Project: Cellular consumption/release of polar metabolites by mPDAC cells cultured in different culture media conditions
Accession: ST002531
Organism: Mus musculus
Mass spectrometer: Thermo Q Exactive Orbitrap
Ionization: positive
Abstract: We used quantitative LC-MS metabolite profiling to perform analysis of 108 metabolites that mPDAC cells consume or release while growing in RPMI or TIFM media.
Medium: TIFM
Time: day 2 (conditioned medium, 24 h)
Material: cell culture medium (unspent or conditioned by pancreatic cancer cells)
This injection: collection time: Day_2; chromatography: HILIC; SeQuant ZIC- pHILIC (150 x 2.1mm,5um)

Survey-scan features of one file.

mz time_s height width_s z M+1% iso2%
261.122 385 3.3e5 12 - - -
88.810 385 1.4e5 7 - - -
144.102 386 8.9e5 15 - - -
145.050 386 4.9e5 11 - - -
100.112 386 4.3e5 12 - - -
301.948 386 2.1e5 9 - - -
167.060 386 1.6e5 13 - - -
201.666 386 1.5e5 8 - - -
678.793 387 6.6e5 28 - - -
102.092 387 4.7e5 9 - - -
109.254 387 2.0e5 14 - - -
85.261 387 1.8e5 11 - - -
99.431 387 1.5e5 20 - - -
155.739 387 1.4e5 9 - - -
71.804 387 1.4e5 11 - - -
117.085 388 8.8e5 9 - - -
204.201 388 4.3e5 13 - - -
662.515 388 3.1e5 34 - - -
204.060 388 2.5e5 14 - - -
141.114 389 7.4e5 251 - - -
283.123 389 1.8e5 7 - - -
204.166 391 7.3e5 14 - - -
424.011 391 5.7e5 13 - - -
145.050 391 4.4e5 6 - - -
335.013 391 4.2e5 6 - - -
150.076 391 4.1e5 15 - - -
199.181 391 4.1e5 39 - - -
107.608 391 1.7e5 22 - - -
132.118 392 8.1e5 12 - - -
141.040 392 8.0e5 26 - - -
128.710 392 1.9e5 5 - - -
132.109 394 7.6e5 13 - - -
343.190 394 5.2e5 19 - - -
87.100 394 4.5e5 14 - - -
212.140 394 3.8e5 41 - - -
679.294 394 3.1e5 8 - - -
85.225 394 2.5e5 14 - - -
321.203 395 8.1e5 17 - - -
341.048 395 6.6e5 6 - - -
163.133 395 6.1e5 191 - - -
86.060 395 3.6e5 12 - - -
159.448 396 5.3e5 15 - - -
245.196 396 4.4e5 20 - - -
360.180 396 4.2e5 12 - - -
662.523 396 4.2e5 8 - - -
121.901 396 3.7e5 11 - - -
86.032 396 2.8e5 20 - - -
384.582 398 4.2e5 14 - - -
224.282 398 4.1e5 8 - - -
232.648 398 3.8e5 20 - - -
90.458 398 3.6e5 15 - - -
93.019 398 3.5e5 17 - - -
94.785 398 3.4e5 17 - - -
264.965 398 3.4e5 9 - - -
72.699 398 2.8e5 13 - - -
79.115 398 2.6e5 24 - - -
98.002 398 2.4e5 18 - - -
85.198 398 2.3e5 21 - - -
159.565 399 7.2e5 13 - - -
120.102 399 6.8e5 61 - - -
288.193 399 6.4e5 11 - - -
662.501 399 6.4e5 19 - - -
294.444 399 5.1e5 14 - - -
216.328 399 4.9e5 19 - - -
119.329 399 4.9e5 18 - - -
237.197 399 4.7e5 57 - - -
250.889 399 4.7e5 12 - - -
158.611 399 4.6e5 15 - - -
188.445 399 4.3e5 15 - - -
360.173 399 4.3e5 19 - - -
469.812 399 4.3e5 19 - - -
144.157 399 4.0e5 18 - - -
301.952 399 3.8e5 18 - - -
82.284 399 3.7e5 18 - - -
173.116 399 3.6e5 17 - - -
395.817 399 3.4e5 19 - - -
81.562 399 3.3e5 17 - - -
86.420 399 2.9e5 17 - - -
91.725 399 2.7e5 13 - - -
85.195 400 6.7e5 6 - - -
350.414 400 6.7e5 15 - - -
753.782 400 5.6e5 12 - - -
159.568 400 5.6e5 20 - - -
464.193 400 5.1e5 8 - - -
98.811 400 5.1e5 12 - - -
294.448 400 5.0e5 20 - - -
92.482 400 4.8e5 20 - - -
586.861 400 4.5e5 25 - - -
102.889 400 4.3e5 12 - - -
271.382 400 4.3e5 8 - - -
74.229 400 4.3e5 13 - - -
272.080 400 4.3e5 15 - - -
753.835 400 4.1e5 7 - - -
256.782 400 4.0e5 20 - - -
411.562 400 4.0e5 25 - - -
237.908 400 3.9e5 18 - - -
106.000 400 3.8e5 15 - - -
160.580 400 3.8e5 6 - - -
96.145 400 3.6e5 11 - - -
74.540 400 3.5e5 12 - - -
